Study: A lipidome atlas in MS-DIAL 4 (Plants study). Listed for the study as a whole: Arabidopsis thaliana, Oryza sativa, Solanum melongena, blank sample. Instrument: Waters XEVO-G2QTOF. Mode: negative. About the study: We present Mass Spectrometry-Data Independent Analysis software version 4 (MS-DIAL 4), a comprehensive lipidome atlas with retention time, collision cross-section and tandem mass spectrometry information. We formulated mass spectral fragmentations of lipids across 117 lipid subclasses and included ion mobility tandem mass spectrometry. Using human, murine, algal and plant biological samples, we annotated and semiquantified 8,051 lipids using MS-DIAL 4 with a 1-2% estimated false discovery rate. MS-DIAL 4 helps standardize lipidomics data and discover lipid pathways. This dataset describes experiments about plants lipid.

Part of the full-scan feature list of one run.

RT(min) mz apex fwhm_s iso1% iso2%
0.41 134.866 3.0e2 2 - -
0.41 136.053 2.5e2 2 - -
0.42 180.924 4.4e2 2 - -
0.43 239.907 2.9e2 3 - -
0.43 135.900 2.7e2 7 - -
0.43 144.882 4.2e2 5 - -
0.43 229.873 3.0e2 3 - -
0.43 231.932 4.2e2 6 - -
0.44 256.957 5.8e2 2 - -
0.44 215.868 4.4e2 4 - -
0.44 125.872 4.1e2 2 - -
0.44 187.863 4.0e2 3 - -
0.44 341.052 3.6e2 3 - -
0.44 303.937 3.0e2 2 - -
0.44 124.050 3.0e2 18 - -
0.44 313.966 4.3e2 3 - -
0.44 322.717 4.2e2 4 - -
0.44 329.233 3.6e2 5 - -
0.44 271.923 2.8e2 4 - -
0.44 127.049 2.5e2 3 - -
0.45 136.051 3.0e2 1 - -
0.45 182.833 2.9e2 2 - -
0.45 180.976 2.6e2 3 - -
0.45 543.316 4.0e2 6 - -
0.45 579.133 3.2e2 1 - -
0.45 187.939 2.5e2 2 - -
0.46 229.876 2.4e2 3 - -
0.46 162.836 2.7e2 2 - -
0.47 261.891 3.4e2 4 - -
0.47 101.937 3.3e2 3 - -
0.47 207.838 3.2e2 5 - -
0.47 189.862 3.1e2 2 - -
0.47 160.842 4.3e2 3 - -
0.47 231.936 3.1e2 3 - -
0.47 134.035 2.5e2 3 - -
0.48 145.926 2.6e2 3 - -
0.48 187.859 2.8e2 3 - -
0.49 320.717 4.0e2 10 - -
0.49 162.840 2.8e2 3 - -
0.49 322.715 3.4e2 4 - -
0.49 217.866 2.7e2 2 - -
0.49 178.980 5.2e2 3 - -
0.49 145.930 3.1e2 3 - -
0.50 110.036 2.9e2 1 - -
0.50 315.835 2.5e2 4 - -
0.50 213.148 7.2e2 2 - -
0.50 101.933 2.9e2 4 - -
0.51 210.948 3.0e2 2 - -
0.51 298.997 3.7e2 3 - -
0.51 142.883 3.7e2 3 - -
0.52 102.934 5.0e2 3 - -
0.52 206.972 4.9e2 3 - -
0.52 205.836 3.4e2 2 - -
0.53 249.978 4.2e2 2 - -
0.53 189.852 2.6e2 2 - -
0.53 146.937 4.0e2 5 - -
0.53 187.862 2.7e2 1 - -
0.54 257.819 6.4e2 5 - -
0.54 341.049 4.1e2 6 - -
0.54 322.719 3.5e2 4 - -
0.54 399.928 2.5e2 3 - -
0.54 145.927 3.3e2 7 - -
0.54 162.841 2.7e2 1 - -
0.55 221.841 6.8e2 3 - -
0.55 144.880 3.4e2 3 - -
0.55 106.038 2.7e2 2 - -
0.55 134.035 2.6e2 3 - -
0.55 116.926 2.9e2 3 - -
0.56 178.977 6.1e2 3 - -
0.56 197.808 3.4e2 2 - -
0.57 136.053 3.0e2 3 - -
0.58 229.875 4.3e2 3 - -
0.58 313.969 3.2e2 2 - -
0.58 322.712 2.8e2 2 - -
0.58 187.944 2.5e2 2 - -
0.59 263.888 3.6e2 2 - -
0.59 124.053 2.8e2 1 - -
0.59 116.930 2.5e2 1 - -
0.60 101.937 3.3e2 5 - -
0.60 305.934 2.6e2 4 - -
0.60 136.050 2.5e2 5 - -
0.60 215.870 3.2e2 2 - -
0.61 339.915 3.2e2 4 - -
0.61 144.883 2.8e2 2 - -
0.61 163.847 2.7e2 3 - -
0.61 127.870 3.2e2 7 - -
0.61 101.933 2.8e2 2 - -
0.61 259.819 2.6e2 3 - -
0.62 243.898 2.7e2 2 - -
0.63 249.978 3.7e2 1 - -
0.63 320.715 3.2e2 5 - -
0.63 324.711 3.2e2 4 - -
0.64 159.977 3.0e2 2 - -
0.64 136.052 3.3e2 2 - -
0.64 142.883 2.6e2 2 - -
0.65 146.937 2.7e2 4 - -
0.65 322.716 4.5e2 5 - -
0.65 195.811 3.4e2 4 - -
0.65 207.836 3.3e2 2 - -
0.65 197.807 3.2e2 2 - -
0.65 162.838 2.6e2 6 - -
0.66 106.041 4.3e2 3 - -
0.66 256.955 4.3e2 4 - -
0.66 303.938 4.1e2 6 - -
0.67 187.860 3.5e2 2 - -
0.67 134.036 2.9e2 7 - -
0.68 145.928 2.4e2 1 - -
0.68 144.877 3.2e2 2 - -
0.68 205.838 3.2e2 6 - -
0.69 299.869 3.4e2 2 - -
0.70 210.949 5.3e2 5 - -
0.71 197.805 3.2e2 4 - -
0.71 239.897 2.9e2 3 - -
0.71 190.928 2.6e2 5 - -
0.71 324.713 2.4e2 3 - -
0.71 127.871 3.2e2 3 - -
0.72 146.942 3.1e2 3 - -
0.72 124.048 3.0e2 2 - -
0.73 178.977 6.6e2 14 - -
0.73 217.862 4.9e2 4 - -
0.73 305.935 4.5e2 3 - -
0.73 205.842 2.7e2 2 - -
0.73 160.845 2.7e2 2 - -
0.73 210.947 5.0e2 4 - -
0.74 197.808 4.1e2 5 - -
0.74 145.930 3.7e2 5 - -
0.74 159.976 3.0e2 1 - -
0.74 249.978 3.2e2 2 - -
0.75 217.859 2.7e2 2 - -
0.76 207.836 3.6e2 4 - -
0.76 146.935 3.4e2 2 - -
0.76 101.931 3.3e2 4 - -
0.76 187.860 3.2e2 2 - -
0.76 144.883 3.2e2 3 - -
0.77 123.056 2.5e2 5 - -
0.77 256.956 3.7e2 4 - -
0.77 320.717 4.0e2 5 - -
0.77 101.937 3.1e2 3 - -
0.77 305.942 2.5e2 4 - -
0.78 257.819 5.1e2 2 - -
0.78 261.893 4.4e2 4 - -
0.78 146.938 4.0e2 1 - -
0.78 189.854 2.8e2 2 - -
0.79 299.867 3.5e2 2 - -
0.79 313.971 2.9e2 2 - -
0.79 206.972 5.5e2 4 - -
0.79 160.839 2.5e2 2 - -
0.80 341.049 4.4e2 11 - -
0.80 303.942 4.0e2 3 - -
0.80 129.935 4.9e2 1 - -
0.80 106.042 2.6e2 6 - -
0.81 146.921 3.4e2 2 - -
0.81 145.929 3.3e2 1 - -
0.81 255.824 7.2e2 2 - -
0.81 144.881 4.1e2 2 - -
0.81 215.868 4.1e2 2 - -
0.81 160.841 3.5e2 4 - -
0.82 215.866 4.0e2 3 - -
0.82 217.867 3.5e2 3 - -
0.82 136.053 4.4e2 3 - -
0.82 134.891 3.1e2 1 - -
0.82 101.935 2.6e2 2 - -
0.83 158.978 7.2e2 2 - -
0.83 256.954 4.6e2 2 - -
0.83 320.714 4.4e2 2 - -
0.83 259.817 3.3e2 2 - -
0.83 148.050 2.7e2 3 - -
0.84 137.008 2.9e2 6 - -
0.84 341.052 2.5e2 3 - -
0.84 127.868 3.9e2 4 - -
0.85 239.906 2.6e2 2 - -
0.85 187.940 2.5e2 2 - -
0.85 129.936 2.8e2 2 - -
0.85 341.913 2.5e2 1 - -
0.86 299.003 4.2e2 2 - -
0.87 256.951 2.9e2 1 - -
0.88 145.928 4.6e2 3 - -
0.88 129.933 4.1e2 2 - -
0.88 215.866 3.1e2 1 - -
0.88 102.949 3.3e2 5 - -
0.88 125.869 2.7e2 2 - -
0.89 187.863 3.0e2 2 - -
0.89 174.955 2.4e2 3 - -
0.90 257.823 5.6e2 3 - -
0.90 146.939 4.1e2 2 - -
0.91 142.883 4.2e2 1 - -
0.91 195.812 3.6e2 2 - -
0.91 134.034 3.5e2 4 - -
0.91 163.846 2.6e2 7 - -
0.92 129.936 3.5e2 1 - -
0.92 197.805 3.0e2 1 - -
0.92 206.972 4.4e2 13 - -
0.93 339.917 2.8e2 4 - -
0.93 123.056 2.5e2 5 - -
0.93 210.950 3.6e2 2 - -
0.93 256.953 3.3e2 3 - -
0.93 144.882 3.1e2 5 - -
0.93 195.808 3.0e2 5 - -
0.93 205.843 2.9e2 3 - -
0.93 263.890 2.9e2 3 - -
0.94 146.935 2.4e2 1 - -
0.94 119.906 4.0e2 2 - -
0.94 106.039 3.6e2 5 - -
0.94 695.465 3.6e2 2 - -
0.94 217.869 3.4e2 2 - -
0.94 231.932 3.2e2 3 - -
0.94 257.820 6.6e2 4 - -
0.95 256.957 4.6e2 1 - -
0.95 124.053 2.6e2 6 - -
0.96 255.824 5.5e2 2 - -
0.96 303.940 4.9e2 2 - -
0.96 137.009 3.5e2 1 - -
0.96 145.930 2.6e2 4 - -
0.97 130.039 2.6e2 2 - -
0.97 239.903 4.7e2 1 - -
0.97 205.838 3.4e2 3 - -
0.97 265.147 3.0e2 3 - -
0.97 322.714 4.5e2 13 - -
0.97 162.840 3.1e2 4 - -
0.97 148.052 2.8e2 3 - -
0.97 102.948 2.6e2 3 - -
0.97 187.859 2.5e2 2 - -
0.98 215.869 4.0e2 1 - -
0.99 195.810 3.8e2 3 - -
1.00 313.973 2.9e2 2 - -
1.00 265.152 2.7e2 3 - -
1.01 210.948 4.7e2 5 - -
1.01 313.967 3.2e2 4 - -
1.01 297.873 3.8e2 2 - -
1.02 134.036 2.6e2 3 - -
1.02 207.839 3.3e2 2 - -
1.03 102.951 4.1e2 2 - -
1.03 205.842 3.2e2 2 - -
1.03 146.941 2.6e2 3 - -
1.03 305.938 2.6e2 6 - -
1.03 144.880 3.2e2 5 - -
1.03 142.883 3.0e2 1 - -
1.03 160.844 2.8e2 2 - -
1.04 249.980 4.8e2 2 - -
1.04 189.863 3.2e2 2 - -
1.04 215.867 4.1e2 4 - -
1.05 303.939 4.2e2 2 - -
1.05 160.840 3.7e2 2 - -
1.05 116.929 3.6e2 2 - -
1.06 106.043 3.2e2 4 - -
1.07 210.952 3.9e2 2 - -
1.07 229.877 2.8e2 2 - -
1.07 200.858 2.8e2 6 - -
1.07 127.869 3.1e2 5 - -
1.07 187.860 3.0e2 5 - -
1.08 144.885 2.9e2 1 - -
1.08 190.931 2.8e2 2 - -
1.08 123.056 2.6e2 5 - -
1.08 239.948 2.5e2 2 - -
1.09 341.054 7.0e2 2 - -
1.09 322.715 5.2e2 5 - -
1.09 197.808 4.6e2 7 - -
1.09 125.874 4.2e2 7 - -
1.09 297.868 2.8e2 2 - -
1.09 313.973 2.6e2 2 - -
1.10 249.981 2.8e2 2 - -
1.10 190.929 2.8e2 4 - -
1.10 320.714 6.5e2 4 - -
1.10 303.938 4.8e2 3 - -
1.10 259.818 3.5e2 4 - -
1.11 206.975 3.6e2 3 - -
1.12 207.837 4.0e2 6 - -
1.12 145.923 3.1e2 2 - -
1.12 116.930 2.7e2 3 - -
1.12 136.051 6.0e2 1 - -
1.12 160.843 3.1e2 2 - -
1.13 218.878 3.0e2 3 - -
1.13 137.007 2.8e2 3 - -
1.13 101.933 4.2e2 2 - -
1.13 217.866 2.7e2 5 - -
1.14 299.867 3.1e2 4 - -
1.14 215.868 3.3e2 6 - -
1.15 256.957 3.4e2 4 - -
1.15 146.937 2.8e2 1 - -
1.15 249.979 2.6e2 3 - -
1.15 162.840 3.4e2 3 - -
1.16 261.894 3.9e2 2 - -
1.16 239.896 3.3e2 1 - -
1.16 178.980 3.3e2 2 - -
1.16 145.931 3.2e2 5 - -
1.16 205.841 3.4e2 5 - -
1.16 303.941 3.4e2 3 - -
1.17 142.884 3.6e2 4 - -
1.17 206.972 5.0e2 4 - -
1.19 322.715 5.8e2 6 - -
1.19 210.951 3.4e2 3 - -
1.19 319.771 2.6e2 3 - -
1.19 197.805 3.7e2 2 - -
1.19 261.892 2.8e2 1 - -
1.19 256.957 3.8e2 4 - -
1.20 200.856 2.7e2 2 - -
1.20 189.863 2.4e2 4 - -
1.20 110.038 2.7e2 5 - -
1.20 123.059 2.6e2 3 - -
1.21 206.977 3.6e2 3 - -
1.22 324.718 2.7e2 5 - -
1.22 257.818 6.0e2 4 - -
1.22 299.001 3.4e2 2 - -
1.22 107.026 2.9e2 2 - -
1.22 249.982 2.8e2 2 - -
1.23 671.475 2.6e2 4 - -
1.23 134.036 2.6e2 6 - -
1.23 174.955 2.4e2 2 - -
1.24 197.809 3.4e2 5 - -
1.24 256.953 2.9e2 2 - -
1.25 239.900 4.2e2 1 - -
1.25 297.872 4.2e2 3 - -
1.25 711.332 3.8e2 2 - -
1.25 249.976 3.6e2 3 - -
1.25 101.930 4.8e2 2 - -
1.25 160.842 3.3e2 2 - -
1.27 125.873 3.4e2 2 - -
1.27 303.939 4.5e2 4 - -
1.27 178.976 3.9e2 6 - -
1.27 106.040 2.9e2 3 - -
1.28 210.951 4.8e2 3 - -
1.28 187.942 3.4e2 2 - -
1.28 313.969 4.9e2 2 - -
1.28 125.874 4.8e2 2 - -
1.28 124.050 2.9e2 5 - -
1.28 206.974 6.1e2 2 - -
1.28 146.937 5.3e2 4 - -
1.28 178.979 4.4e2 3 - -
1.28 144.881 4.1e2 3 - -
1.28 215.869 3.4e2 3 - -
1.28 187.859 2.6e2 3 - -
1.28 271.921 2.5e2 6 - -
1.29 257.822 4.5e2 1 - -
1.29 217.861 3.8e2 1 - -
1.29 256.960 3.2e2 2 - -
1.30 311.170 5.1e2 4 - -
1.30 339.920 2.4e2 1 - -
1.31 101.935 5.6e2 4 - -
1.31 135.899 3.3e2 2 - -
1.32 721.366 6.2e2 2 - -
1.32 223.838 3.7e2 2 - -
1.32 320.712 3.7e2 4 - -
1.32 136.051 3.7e2 3 - -
1.32 129.936 3.4e2 8 - -
1.33 102.932 2.6e2 1 - -
1.33 195.811 3.9e2 3 - -
1.33 722.373 2.7e2 2 - -
1.33 341.051 3.2e2 2 - -
1.34 187.861 3.8e2 2 - -
1.35 259.816 4.1e2 2 - -
1.35 305.938 3.5e2 2 - -
1.35 145.928 3.2e2 3 - -
1.35 399.927 2.5e2 4 - -
1.36 160.842 2.6e2 3 - -
1.37 110.036 4.0e2 3 - -
1.37 129.935 3.5e2 1 - -
1.37 299.866 3.5e2 2 - -
1.37 148.051 3.2e2 1 - -
1.37 205.840 3.1e2 8 - -
1.38 322.717 4.6e2 11 - -
1.38 162.840 2.7e2 4 - -
1.38 187.859 2.6e2 2 - -
1.38 263.890 3.4e2 3 - -
1.38 119.908 2.6e2 1 - -
1.39 115.920 5.6e2 2 - -
1.39 320.718 4.4e2 3 - -
1.39 229.876 2.7e2 2 - -
1.40 187.864 3.2e2 2 - -
1.40 163.848 2.9e2 2 - -
1.41 134.036 2.7e2 4 - -
1.41 215.868 2.4e2 4 - -
1.41 178.975 6.1e2 1 - -
1.41 190.930 2.5e2 2 - -
1.41 672.465 2.4e2 2 - -
1.43 322.712 3.2e2 2 - -
1.44 317.830 3.3e2 2 - -
1.44 146.937 2.7e2 7 - -
1.44 129.937 3.8e2 2 - -
1.44 145.927 3.3e2 3 - -
1.44 206.970 3.2e2 2 - -
1.44 123.056 2.9e2 1 - -
1.44 210.954 2.5e2 3 - -
1.44 231.936 3.9e2 4 - -
1.44 162.839 3.3e2 2 - -
1.44 695.471 3.0e2 2 - -
1.45 357.877 3.3e2 2 - -
1.45 217.867 2.4e2 2 - -
1.45 137.010 2.6e2 3 - -
1.46 197.810 3.6e2 2 - -
1.46 299.001 2.4e2 2 - -
1.47 339.919 3.6e2 2 - -
1.47 299.863 2.5e2 2 - -
1.47 200.859 4.1e2 2 - -
1.48 129.937 5.1e2 1 - -
1.48 297.872 3.3e2 4 - -
1.48 239.903 3.0e2 3 - -
1.48 160.847 2.4e2 3 - -
1.48 299.867 4.4e2 1 - -
1.48 223.838 3.0e2 5 - -
1.48 124.052 2.5e2 2 - -
